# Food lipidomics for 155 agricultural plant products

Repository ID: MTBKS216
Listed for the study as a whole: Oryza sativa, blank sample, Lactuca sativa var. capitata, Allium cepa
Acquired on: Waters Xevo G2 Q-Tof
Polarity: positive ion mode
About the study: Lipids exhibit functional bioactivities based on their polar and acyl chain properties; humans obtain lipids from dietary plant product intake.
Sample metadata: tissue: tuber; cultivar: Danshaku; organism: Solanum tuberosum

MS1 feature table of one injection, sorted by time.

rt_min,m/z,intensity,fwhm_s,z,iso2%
4.92,761.569,2.2e2,3,-,-
4.93,430.385,5.2e2,4,-,-
4.93,413.260,3.8e2,2,-,-
4.93,392.297,3.3e2,3,-,-
4.93,128.108,4.8e2,6,-,-
4.93,746.582,3.7e2,2,-,-
4.93,199.172,3.4e2,3,-,-
4.93,142.127,2.8e2,4,-,-
4.93,713.485,2.5e2,3,-,-
4.93,715.510,5.8e2,3,-,-
4.93,430.376,4.3e2,5,-,-
4.93,618.512,4.2e2,2,-,-
4.94,129.104,3.4e2,2,-,-
4.94,149.934,8.3e2,6,-,-
4.94,688.482,3.4e2,3,-,-
4.94,695.468,3.0e2,2,-,-
4.95,279.162,5.5e2,1,-,-
4.95,128.111,4.0e2,3,-,-
4.95,207.156,2.6e2,4,-,-
4.95,635.516,2.3e2,2,-,-
4.95,125.113,2.3e2,2,-,-
4.95,151.129,2.8e2,2,-,-
4.95,790.630,2.5e2,2,-,-
4.95,155.119,2.4e2,3,-,-
4.95,786.410,2.2e2,1,-,-
4.96,167.038,4.4e2,1,-,-
4.96,715.483,3.9e2,3,-,-
4.96,338.336,3.6e2,4,-,-
4.96,450.349,3.2e2,3,-,-
4.96,798.650,3.8e2,2,-,-
4.96,691.503,2.7e2,2,-,-
4.97,169.137,6.0e2,3,-,-
4.97,713.484,3.9e2,2,-,-
4.97,695.453,2.8e2,8,-,-
4.97,538.517,2.2e2,2,-,-
4.97,199.176,4.5e2,2,-,-
4.98,139.122,3.5e2,1,-,-
4.99,760.572,7.1e2,3,-,-
4.99,715.513,6.0e2,1,-,-
4.99,716.505,3.0e2,2,-,-
4.99,207.168,2.5e2,3,-,-
4.99,696.472,3.3e2,1,-,-
5.00,149.026,6.5e2,6,-,-
5.00,763.590,3.9e2,3,-,-
5.00,845.586,5.6e2,2,-,-
5.00,688.481,3.9e2,3,1,-
5.00,125.109,2.4e2,2,-,-
5.01,688.495,5.9e2,7,-,-
5.01,151.123,3.5e2,2,-,-
5.01,167.036,3.4e2,4,-,-
5.01,844.619,6.7e2,6,1,-
5.01,156.140,3.4e2,2,-,-
5.01,697.471,2.8e2,2,-,-
5.01,199.171,2.7e2,3,-,-
5.01,301.209,2.4e2,3,-,-
5.01,622.548,2.3e2,6,-,-
5.02,816.575,4.6e2,8,-,-
5.02,715.500,4.1e2,2,-,-
5.02,800.597,3.9e2,4,-,-
5.02,691.516,2.9e2,6,-,-
5.02,719.461,2.8e2,1,-,-
5.02,830.664,8.3e2,4,1,-
5.02,190.961,6.7e2,5,-,-
5.02,142.125,2.6e2,8,-,-
5.03,207.161,2.4e2,4,-,-
5.03,139.126,2.3e2,2,-,-
5.04,149.930,8.2e2,6,-,-
5.04,751.515,4.7e2,6,-,-
5.04,801.633,2.4e2,4,-,-
5.06,797.565,7.6e2,5,-,-
5.06,756.544,6.9e2,8,-,-
5.06,1343.926,6.7e2,4,-,-
5.06,775.609,4.3e2,6,-,-
5.06,685.433,3.9e2,5,-,-
5.06,129.108,3.6e2,6,-,-
5.06,712.510,2.3e2,7,-,-
5.07,593.516,7.7e2,7,-,-
5.07,171.151,5.2e2,6,-,-
5.07,149.021,3.9e2,5,-,-
5.07,632.478,3.7e2,6,-,-
5.07,169.141,2.8e2,5,-,-
5.07,654.597,2.8e2,5,-,-
5.07,685.421,2.6e2,6,-,-
5.07,613.536,2.2e2,6,-,-
5.09,695.507,8.0e2,6,-,-
5.09,797.579,7.5e2,6,-,-
5.09,780.554,6.6e2,6,-,-
5.09,752.523,2.3e2,6,-,-
5.09,768.529,2.2e2,6,-,-
5.10,631.459,7.9e2,3,-,-
5.10,780.530,5.6e2,4,-,-
5.10,785.559,2.9e2,3,-,-
5.12,149.933,6.7e2,6,-,-
5.12,639.576,5.6e2,3,-,-
5.12,638.544,4.8e2,4,-,-
5.12,594.519,2.6e2,6,-,-
5.12,599.514,2.2e2,3,-,-
5.12,716.499,2.2e2,1,-,-
5.12,757.536,6.4e2,6,-,-
5.12,667.563,2.2e2,6,-,-
5.13,190.957,4.3e2,6,-,-
5.13,715.510,4.1e2,6,-,-
5.13,631.476,4.1e2,4,-,-
5.13,813.590,3.8e2,3,-,-
5.14,338.340,3.2e2,2,-,-
5.14,392.292,8.4e2,1,-,-
5.14,639.560,4.9e2,6,-,-
5.14,712.470,3.2e2,2,-,-
5.14,279.162,2.3e2,2,-,-
5.15,149.026,6.3e2,3,-,-
5.15,698.685,3.4e2,5,-,-
5.15,762.598,3.2e2,2,-,-
5.16,183.152,5.5e2,4,-,-
5.16,653.630,4.2e2,2,-,-
5.16,171.137,3.6e2,2,-,-
5.16,611.623,3.4e2,3,-,-
5.16,155.118,3.1e2,3,-,-
5.17,757.553,4.2e2,5,-,-
5.17,691.508,3.4e2,6,-,-
5.17,651.553,3.2e2,2,-,-
5.18,610.626,4.0e2,2,-,-
5.18,713.500,3.2e2,3,-,-
5.18,719.463,3.1e2,4,-,-
5.18,688.488,2.8e2,3,-,-
5.18,813.626,2.9e2,3,-,-
5.19,427.381,5.7e2,3,-,-
5.19,158.157,3.9e2,2,-,-
5.19,279.159,3.4e2,4,-,-
5.19,697.493,3.4e2,3,-,-
5.19,712.681,2.9e2,5,-,-
5.19,171.150,6.5e2,10,-,-
5.19,392.283,4.1e2,3,-,-
5.19,761.576,2.6e2,2,-,-
5.21,171.155,5.6e2,4,-,-
5.21,338.338,4.3e2,2,-,-
5.21,858.619,6.7e2,3,-,-
5.21,783.590,6.1e2,3,-,-
5.21,199.170,4.9e2,2,-,-
5.21,1000.731,2.3e2,3,-,-
5.22,773.600,4.7e2,1,-,-
5.22,781.569,4.3e2,2,-,-
5.22,163.134,2.3e2,3,-,-
5.22,392.294,5.7e2,2,-,-
5.22,870.627,3.7e2,3,1,-
5.22,129.105,2.8e2,3,-,-
5.22,800.593,2.4e2,2,-,-
5.22,149.933,7.6e2,2,-,-
5.22,601.519,5.5e2,1,-,-
5.22,183.153,4.1e2,3,-,-
5.22,826.637,3.0e2,3,-,-
5.23,870.607,4.4e2,1,-,-
5.23,149.028,5.8e2,4,-,-
5.23,139.125,4.1e2,2,-,-
5.23,151.124,3.4e2,1,-,-
5.23,167.039,2.7e2,3,-,-
5.23,781.543,2.3e2,2,-,-
5.24,784.587,6.5e2,3,1,-
5.24,715.506,5.0e2,2,-,-
5.24,697.485,4.3e2,2,-,-
5.24,664.567,2.5e2,2,-,-
5.24,641.504,4.2e2,2,-,-
5.24,859.632,3.6e2,3,-,-
5.24,450.359,3.3e2,4,-,-
5.25,780.573,6.9e2,3,-,-
5.25,199.177,2.7e2,1,-,-
5.25,167.035,4.2e2,2,-,-
5.25,799.609,3.6e2,2,-,-
5.25,642.511,3.1e2,3,-,-
5.25,682.642,2.7e2,2,-,-
5.25,773.581,2.6e2,3,-,-
5.25,688.512,3.3e2,2,-,-
5.25,129.102,2.9e2,4,-,-
5.26,149.023,7.9e2,5,-,-
5.26,147.935,7.9e2,3,-,-
5.26,780.550,7.6e2,1,-,-
5.26,678.591,7.4e2,2,-,-
5.26,149.929,5.2e2,4,-,-
5.26,679.616,2.4e2,2,-,-
5.27,683.637,5.3e2,1,-,-
5.27,128.108,4.9e2,2,-,-
5.27,169.137,6.5e2,6,-,-
5.27,682.628,6.0e2,3,-,-
5.27,783.572,5.8e2,2,-,-
5.27,1001.750,2.8e2,3,-,-
5.28,677.575,3.5e2,1,-,-
5.28,151.127,4.3e2,3,-,-
5.28,903.754,4.1e2,2,-,-
5.28,882.627,3.1e2,2,-,-
5.28,1025.730,5.0e2,2,-,-
5.28,125.107,3.2e2,3,-,-
5.28,716.526,3.0e2,4,-,-
5.28,1032.750,2.6e2,2,-,-
5.29,586.524,3.3e2,3,-,-
5.29,688.485,2.9e2,2,-,-
5.29,780.529,2.8e2,2,-,-
5.29,691.506,2.8e2,2,-,-
5.29,780.561,6.7e2,2,-,-
5.29,279.159,4.0e2,5,-,-
5.29,1035.704,3.6e2,2,-,-
5.29,924.733,3.2e2,3,-,-
